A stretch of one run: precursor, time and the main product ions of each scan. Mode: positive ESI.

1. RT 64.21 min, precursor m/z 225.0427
Mass;I(rel)
113.043;20
147.107;22
151.041;32
165.187;88
183.123;66
184.028;40
207.107;343
209.020;999
209.915;22
210.960;182

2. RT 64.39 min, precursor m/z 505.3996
Mass;I(rel)
123.075;335
151.134;443
267.230;333
282.343;491
283.252;871
445.323;468
447.379;358
457.009;347
488.672;622
497.113;999

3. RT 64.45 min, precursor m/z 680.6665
Mass;I(rel)
109.063;298
128.899;264
138.181;265
284.293;490
383.314;420
407.318;418
423.096;360
454.428;318
575.490;355
662.685;999

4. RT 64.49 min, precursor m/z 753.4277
Mass;I(rel)
340.038;241
361.396;402
379.394;999
735.188;38
736.383;331

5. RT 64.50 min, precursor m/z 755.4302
Mass;I(rel)
340.117;207
341.095;118
342.123;298
361.403;248
379.388;999
380.453;656
381.401;764
736.690;97
737.827;297
738.483;752

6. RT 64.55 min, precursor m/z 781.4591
Mass;I(rel)
120.966;134
146.982;373
164.008;265
184.073;999
389.304;126
404.306;115
597.483;137
598.507;184
598.534;184
737.545;135

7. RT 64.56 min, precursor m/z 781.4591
Mass;I(rel)
389.429;261
390.430;158
392.343;694
393.431;397
721.633;999
722.659;585
737.693;520
738.769;236
762.697;187
763.818;283

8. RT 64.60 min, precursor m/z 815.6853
Mass;I(rel)
183.994;999
185.014;206
186.005;52
797.792;208

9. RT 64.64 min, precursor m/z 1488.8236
Mass;I(rel)
631.695;822
858.902;599
900.498;729
996.864;690
1217.374;567
1304.347;926
1386.549;761
1417.202;527
1461.772;864
1471.488;999

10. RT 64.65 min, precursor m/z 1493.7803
Mass;I(rel)
838.026;581
869.505;632
875.628;399
877.644;711
895.704;868
921.641;999
971.751;392
1409.837;550
1475.334;626
1476.244;975

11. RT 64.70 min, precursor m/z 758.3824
Mass;I(rel)
184.000;854
281.089;231
339.294;179
364.309;207
392.329;661
420.355;999
503.151;215
698.702;264
739.715;145
740.726;387

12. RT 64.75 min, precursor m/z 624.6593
Mass;I(rel)
266.285;198
284.295;402
285.299;39
302.306;87
340.358;186
341.361;23
588.607;62
606.618;910
607.622;226
624.665;999

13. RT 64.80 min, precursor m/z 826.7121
Mass;I(rel)
184.052;283
185.116;41
643.682;47
646.757;64
685.748;999
766.773;64
767.704;575
768.890;68
808.850;353
809.645;29

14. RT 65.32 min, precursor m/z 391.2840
Mass;I(rel)
71.049;94
113.067;283
148.980;999
167.055;213
261.086;159
279.169;957
373.417;40

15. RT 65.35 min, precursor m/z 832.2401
Mass;I(rel)
149.045;302
221.084;437
225.043;175
281.051;417
285.010;242
299.062;369
341.018;227
355.070;999
359.029;218
415.037;233

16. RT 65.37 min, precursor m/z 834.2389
Mass;I(rel)
149.045;541
221.084;669
225.043;298
281.051;497
285.010;279
299.062;461
355.070;999
356.070;502
357.068;694
359.029;267

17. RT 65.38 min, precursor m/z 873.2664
Mass;I(rel)
183.999;830
588.545;248
599.557;236
687.842;524
689.754;219
812.966;364
813.694;999
814.707;864
854.988;802
856.071;269

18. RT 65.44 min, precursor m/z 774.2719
Mass;I(rel)
149.045;579
184.073;987
221.084;999
222.085;260
223.081;275
225.043;661
239.095;400
281.051;312
295.103;206
299.062;258

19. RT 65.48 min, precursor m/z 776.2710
Mass;I(rel)
149.045;701
184.074;818
221.085;999
222.085;458
223.081;657
225.043;661
227.040;452
239.095;390
283.049;305
652.601;304

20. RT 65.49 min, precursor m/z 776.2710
Mass;I(rel)
221.030;666
223.030;613
295.062;502
297.068;745
369.137;439
370.133;467
371.116;999
372.115;441
652.675;724
759.097;900

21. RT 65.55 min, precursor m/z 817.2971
Mass;I(rel)
184.008;999
185.096;162
186.118;84
675.455;29
756.911;37
757.681;159
758.961;48
798.835;177
799.852;110

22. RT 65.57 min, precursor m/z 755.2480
Mass;I(rel)
571.634;209
614.566;121
624.857;202
695.540;999
696.573;530
697.773;139
698.806;247
699.729;159
736.874;234
737.830;453

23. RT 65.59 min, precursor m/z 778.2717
Mass;I(rel)
124.999;22
146.982;186
184.073;733
185.077;121
613.614;41
652.596;52
653.603;999
654.612;242

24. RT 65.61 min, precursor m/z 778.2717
Mass;I(rel)
221.044;260
223.042;416
297.095;399
299.123;241
371.159;433
372.139;377
373.161;427
653.738;999
654.724;502
761.119;660

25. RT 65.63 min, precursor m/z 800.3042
Mass;I(rel)
184.045;999
185.091;94
658.793;44
659.812;132
740.722;175
741.679;97
756.731;31
757.841;71
781.925;180
782.930;161

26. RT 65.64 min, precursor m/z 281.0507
Mass;I(rel)
167.118;67
207.072;56
221.206;124
239.170;151
245.297;175
253.179;59
262.236;99
263.201;999
264.240;127
265.209;56

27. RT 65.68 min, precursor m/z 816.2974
Mass;I(rel)
183.994;999
184.979;187
186.028;57
756.831;31
757.725;54
779.923;22
797.823;130
798.887;90

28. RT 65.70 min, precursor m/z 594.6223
Mass;I(rel)
239.210;107
267.243;280
272.337;47
295.311;310
310.363;82
323.351;162
536.676;999
559.664;105
576.770;800
577.664;596

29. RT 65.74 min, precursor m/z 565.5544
Mass;I(rel)
281.292;231
297.300;86
298.356;80
299.368;88
309.375;358
505.574;113
523.584;163
529.580;81
547.605;999
548.627;439

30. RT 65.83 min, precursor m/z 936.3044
Mass;I(rel)
207.001;54
237.054;999
311.133;137
355.106;93
371.205;109
533.189;64
607.212;74
875.703;363
876.717;410
917.998;70

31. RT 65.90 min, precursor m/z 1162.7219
Mass;I(rel)
489.658;391
559.734;730
786.852;371
982.163;368
1019.539;398
1032.706;424
1063.059;423
1145.528;843
1146.283;999
1152.214;388

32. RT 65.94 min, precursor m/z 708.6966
Mass;I(rel)
184.061;95
409.332;260
603.699;163
632.782;430
650.718;780
651.749;92
652.714;248
663.555;999
690.818;240
691.742;213

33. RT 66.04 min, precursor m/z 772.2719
Mass;I(rel)
183.976;999
221.022;355
281.004;101
295.063;406
369.099;535
443.027;103
712.619;223
753.992;148
754.693;305
755.445;189

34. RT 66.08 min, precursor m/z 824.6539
Mass;I(rel)
183.979;999
184.952;22
551.659;20
641.732;66
661.811;21
683.691;181
764.829;23
765.696;500
781.675;212
806.822;40

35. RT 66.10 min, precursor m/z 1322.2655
Mass;I(rel)
672.797;999
718.504;63
719.556;47
723.462;49
841.678;49
1093.471;47
1148.283;59
1252.260;61
1304.201;138
1305.163;65

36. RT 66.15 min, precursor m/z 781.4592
Mass;I(rel)
340.040;169
389.439;386
407.433;999
763.754;64
764.511;171

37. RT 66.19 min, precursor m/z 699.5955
Mass;I(rel)
269.246;52
357.295;510
375.302;139
385.390;22
429.339;999
447.370;20
680.929;52
681.677;403

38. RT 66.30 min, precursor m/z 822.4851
Mass;I(rel)
184.008;999
462.552;25
554.549;51
639.760;29
642.889;95
681.760;27
762.704;58
763.756;260
804.921;63
813.546;28

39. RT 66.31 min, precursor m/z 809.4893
Mass;I(rel)
146.982;224
184.073;675
185.077;40
586.592;21
603.533;39
604.545;20
625.515;66
626.584;999
749.504;21
750.578;424

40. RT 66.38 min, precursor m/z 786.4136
Mass;I(rel)
184.011;999
392.353;147
395.402;35
602.707;26
645.798;24
725.669;31
726.645;191
727.663;50
767.839;81
768.802;74

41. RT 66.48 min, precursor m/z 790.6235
Mass;I(rel)
184.002;999
184.995;172
186.058;46
605.790;125
649.768;35
666.790;45
771.881;33
772.815;67

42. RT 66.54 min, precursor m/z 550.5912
Mass;I(rel)
242.248;13
270.279;13
284.295;93
294.316;8
298.274;12
298.310;20
300.326;32
326.342;19
340.357;9
550.587;999

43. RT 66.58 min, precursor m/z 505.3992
Mass;I(rel)
123.048;92
151.088;105
193.171;101
250.297;144
281.037;94
295.287;93
407.411;112
445.380;96
487.525;999
488.480;158

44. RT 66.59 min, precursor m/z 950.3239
Mass;I(rel)
149.045;172
184.073;948
207.032;187
209.011;115
221.085;214
223.064;619
225.043;999
251.095;452
281.052;217
299.062;174

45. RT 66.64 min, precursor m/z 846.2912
Mass;I(rel)
149.045;486
207.032;143
221.084;999
225.043;684
239.095;392
281.051;360
295.103;249
299.062;329
355.070;119
369.122;89

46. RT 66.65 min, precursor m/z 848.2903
Mass;I(rel)
149.045;558
207.032;155
221.084;999
222.085;236
223.081;232
225.043;679
239.095;384
281.051;299
295.103;183
299.062;267

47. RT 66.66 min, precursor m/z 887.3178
Mass;I(rel)
184.021;157
478.432;193
504.519;168
703.906;245
704.719;180
826.775;282
827.669;797
828.721;708
869.000;828
869.866;999

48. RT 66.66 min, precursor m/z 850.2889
Mass;I(rel)
149.045;648
184.073;548
221.084;999
222.085;430
223.081;561
225.043;695
226.043;276
227.039;410
239.095;419
281.051;245

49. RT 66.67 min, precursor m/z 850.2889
Mass;I(rel)
221.079;765
222.055;473
223.062;661
295.129;665
296.126;533
297.124;727
369.187;586
370.197;548
371.169;999
833.196;631

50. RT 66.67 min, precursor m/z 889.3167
Mass;I(rel)
705.824;237
706.872;62
804.787;50
826.807;68
828.779;101
829.757;999
830.832;315
845.098;76
870.813;200
871.916;179

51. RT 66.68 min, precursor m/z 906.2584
Mass;I(rel)
149.045;425
221.084;661
225.043;384
281.051;448
285.010;300
299.062;419
341.018;690
355.070;999
359.029;672
429.089;316

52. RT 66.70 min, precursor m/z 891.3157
Mass;I(rel)
184.073;999
185.077;49
292.016;43
370.353;41
459.406;47
651.784;42
716.692;41
829.216;39
854.080;40
861.357;42

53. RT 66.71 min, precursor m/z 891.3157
Mass;I(rel)
184.026;489
522.636;771
750.853;455
760.736;292
806.682;351
809.815;464
830.659;403
831.691;999
872.916;543
873.824;637

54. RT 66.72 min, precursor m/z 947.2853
Mass;I(rel)
764.867;147
835.820;206
861.877;605
862.835;470
886.893;332
887.907;999
888.883;277
912.056;211
929.043;425
930.033;485

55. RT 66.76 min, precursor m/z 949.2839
Mass;I(rel)
264.270;138
502.689;130
765.724;140
863.863;306
864.896;151
888.669;363
889.735;999
890.824;212
930.965;603
931.923;762

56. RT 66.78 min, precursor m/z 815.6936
Mass;I(rel)
184.002;999
184.992;147
185.984;36
797.800;209

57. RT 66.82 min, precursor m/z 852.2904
Mass;I(rel)
149.045;50
184.073;999
185.077;119
221.084;54
223.081;72
225.043;49
227.040;45
292.300;135
293.303;78
668.626;50

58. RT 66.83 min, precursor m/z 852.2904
Mass;I(rel)
183.969;402
223.049;208
371.171;271
372.135;202
373.129;204
671.843;418
711.805;403
792.711;999
793.727;392
835.098;365

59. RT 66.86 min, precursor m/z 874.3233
Mass;I(rel)
184.000;596
492.481;200
689.879;909
733.760;169
813.868;276
814.838;999
815.710;783
842.951;156
856.052;461
856.951;636

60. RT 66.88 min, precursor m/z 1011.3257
Mass;I(rel)
147.078;25
223.064;75
237.079;999
238.080;210
239.076;173
368.351;31
394.781;35
481.512;30
493.847;27
763.653;28

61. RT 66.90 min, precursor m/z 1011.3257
Mass;I(rel)
237.100;999
238.103;432
371.254;177
746.832;184
925.044;136
951.077;147
952.050;440
953.188;206
994.101;638
995.137;652

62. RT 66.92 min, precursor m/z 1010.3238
Mass;I(rel)
237.033;999
311.064;156
355.150;124
575.523;116
603.661;127
950.881;94
952.132;99
977.975;110
992.109;294
993.043;274

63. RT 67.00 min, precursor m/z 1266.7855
Mass;I(rel)
603.379;241
641.631;422
681.594;234
944.923;239
1014.010;346
1182.449;438
1209.355;329
1233.157;289
1249.663;999
1250.424;509

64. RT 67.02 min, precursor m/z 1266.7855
Mass;I(rel)
537.678;279
660.586;310
999.828;327
1000.761;436
1014.367;340
1207.131;341
1230.880;336
1237.167;346
1248.309;942
1249.319;999

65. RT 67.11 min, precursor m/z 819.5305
Mass;I(rel)
95.085;81
97.101;43
109.101;45
146.982;51
184.073;999
185.077;168
186.078;87
322.012;78
636.541;53
760.532;57

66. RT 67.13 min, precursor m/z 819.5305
Mass;I(rel)
184.033;107
322.017;191
445.492;566
463.538;999
634.695;108
760.708;400
800.958;134
801.851;371
802.727;199
811.188;97

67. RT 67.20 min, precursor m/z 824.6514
Mass;I(rel)
184.015;743
551.656;25
641.748;89
683.788;30
764.838;72
765.748;999
781.800;26
807.022;36

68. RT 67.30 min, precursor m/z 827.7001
Mass;I(rel)
183.977;999
686.833;26
742.849;22
767.807;68
768.746;71
769.658;29
809.840;400

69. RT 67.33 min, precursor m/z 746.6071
Mass;I(rel)
183.988;999
510.658;29
605.675;528
686.864;31
727.901;48
728.921;161
729.893;37

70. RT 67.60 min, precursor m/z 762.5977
Mass;I(rel)
183.993;999
185.057;55
186.048;22
524.450;27
577.651;41
621.689;64
743.931;34
744.844;98
745.835;46

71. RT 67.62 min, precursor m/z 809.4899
Mass;I(rel)
340.024;156
417.484;505
435.461;999
750.668;48
791.930;64
792.537;111

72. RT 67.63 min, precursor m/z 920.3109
Mass;I(rel)
149.045;502
167.055;94
207.033;150
221.084;999
225.043;751
239.095;386
281.051;398
295.103;239
299.062;345
355.070;129

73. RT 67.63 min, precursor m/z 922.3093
Mass;I(rel)
149.045;590
221.084;999
222.085;230
223.081;170
225.043;760
226.043;161
239.095;398
281.051;321
295.103;193
299.062;299

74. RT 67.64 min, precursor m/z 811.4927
Mass;I(rel)
183.999;112
340.108;259
341.169;109
417.473;549
435.487;999
437.532;996
751.668;820
752.673;484
793.682;332
794.576;352

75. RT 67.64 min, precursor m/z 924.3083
Mass;I(rel)
149.045;850
221.085;999
222.085;404
223.081;440
225.043;918
226.043;353
227.040;432
239.095;379
281.051;342
299.062;283

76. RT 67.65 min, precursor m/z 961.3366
Mass;I(rel)
875.742;118
876.805;62
900.688;111
901.779;177
902.805;87
925.950;261
926.995;104
942.951;197
943.887;999
944.917;656

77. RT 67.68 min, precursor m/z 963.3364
Mass;I(rel)
541.875;110
835.790;131
862.890;106
898.794;127
900.177;110
903.644;293
927.982;122
944.918;157
945.980;999
946.990;422

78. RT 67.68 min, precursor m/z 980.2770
Mass;I(rel)
149.045;971
221.085;999
225.043;613
281.051;857
299.062;864
341.018;714
355.070;752
356.070;457
359.028;880
360.029;367

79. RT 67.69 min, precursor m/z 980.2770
Mass;I(rel)
149.045;881
221.084;979
225.043;626
281.051;999
285.010;426
299.062;876
341.018;833
355.070;988
359.029;939
415.037;475

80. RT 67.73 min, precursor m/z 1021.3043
Mass;I(rel)
390.122;31
496.606;727
497.708;711
524.708;999
525.775;854
960.955;37
961.880;110
962.859;61
1003.088;111
1004.029;38

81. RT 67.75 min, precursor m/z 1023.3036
Mass;I(rel)
497.591;399
498.692;344
499.592;211
525.901;216
526.748;571
768.740;222
963.520;306
964.200;268
1004.964;999
1006.123;861

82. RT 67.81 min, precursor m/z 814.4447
Mass;I(rel)
183.983;999
185.065;97
186.055;31
755.788;34
796.797;109
797.828;234

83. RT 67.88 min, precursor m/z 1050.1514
Mass;I(rel)
524.791;581
525.662;999
526.581;455

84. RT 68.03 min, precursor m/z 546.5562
Mass;I(rel)
151.092;317
193.144;145
294.330;311
295.246;221
305.146;157
322.394;267
323.323;182
520.725;195
529.600;999
530.555;835

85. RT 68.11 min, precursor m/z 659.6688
Mass;I(rel)
267.258;104
323.355;105
365.417;154
393.403;108
407.432;124
435.485;118
449.523;104
463.548;100
603.756;100
641.770;999

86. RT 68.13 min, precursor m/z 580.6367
Mass;I(rel)
272.273;94
296.306;46
300.331;214
324.399;81
325.356;32
328.406;150
329.396;47
342.362;94
562.619;360
563.646;999

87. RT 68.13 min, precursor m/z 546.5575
Mass;I(rel)
250.253;12
264.267;12
278.284;18
292.301;12
293.269;195
294.276;36
321.300;184
322.308;24
531.536;32
546.557;999

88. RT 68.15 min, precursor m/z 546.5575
Mass;I(rel)
264.305;111
278.271;101
293.262;353
294.251;999
295.246;92
321.313;363
322.326;918
488.563;90
528.533;461
529.527;726

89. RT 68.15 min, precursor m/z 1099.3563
Mass;I(rel)
149.045;231
207.032;183
221.084;262
223.064;489
225.043;999
226.043;195
251.095;585
252.096;149
281.051;184
550.592;174

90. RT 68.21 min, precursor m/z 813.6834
Mass;I(rel)
183.987;999
753.645;117
754.641;48
795.045;29
795.787;254

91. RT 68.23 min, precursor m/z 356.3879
Mass;I(rel)
97.055;570
189.236;466
193.151;397
209.095;393
258.180;554
267.078;487
296.265;537
314.196;499
315.200;627
340.109;999

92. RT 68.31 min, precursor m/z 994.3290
Mass;I(rel)
149.045;496
167.055;79
207.033;171
221.084;999
225.043;749
239.095;398
281.051;377
295.103;183
299.062;344
355.070;114

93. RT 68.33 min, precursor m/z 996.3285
Mass;I(rel)
149.045;633
221.084;999
222.085;222
223.080;160
225.043;817
226.043;164
239.095;364
281.051;347
295.104;168
299.061;324

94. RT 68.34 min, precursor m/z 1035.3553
Mass;I(rel)
511.717;692
512.684;258
524.691;426
525.632;999
526.695;693
629.623;320
726.342;362
976.363;326
1018.053;671
1019.062;496

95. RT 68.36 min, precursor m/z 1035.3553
Mass;I(rel)
510.598;999
511.667;818
524.691;654
525.619;937
627.757;169
768.611;160
912.875;126
974.995;132
1017.246;324
1018.157;336

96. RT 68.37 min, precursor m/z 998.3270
Mass;I(rel)
149.045;830
221.084;999
222.085;337
223.081;408
225.043;904
226.043;355
227.039;371
239.095;418
281.051;368
299.061;332

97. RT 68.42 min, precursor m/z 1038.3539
Mass;I(rel)
464.506;211
575.606;331
603.717;634
895.823;232
978.452;353
979.346;229
986.000;423
1003.958;279
1020.092;656
1021.215;999

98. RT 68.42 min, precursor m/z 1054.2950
Mass;I(rel)
149.045;753
221.084;974
225.043;619
281.051;781
285.010;413
299.062;751
341.017;517
355.070;999
356.071;583
359.029;521

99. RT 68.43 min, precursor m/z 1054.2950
Mass;I(rel)
149.045;593
221.084;772
225.043;487
281.051;681
285.010;334
299.062;644
341.017;495
355.070;999
359.028;519
415.037;344

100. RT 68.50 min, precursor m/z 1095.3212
Mass;I(rel)
490.681;279
491.465;162
995.204;185
1008.138;266
1011.190;155
1036.154;742
1037.048;202
1038.145;204
1078.239;999
1079.076;573

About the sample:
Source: Homo sapiens
Instrument: LTQ Orbitrap Velos
This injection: treatment: icMERS-CoV infection; material: primary lung fibroblasts; method: lipidomics LC-MS/MS, positive mode, HSS T3, LTQ Orbitrap Velos; time: 0 h
Dataset: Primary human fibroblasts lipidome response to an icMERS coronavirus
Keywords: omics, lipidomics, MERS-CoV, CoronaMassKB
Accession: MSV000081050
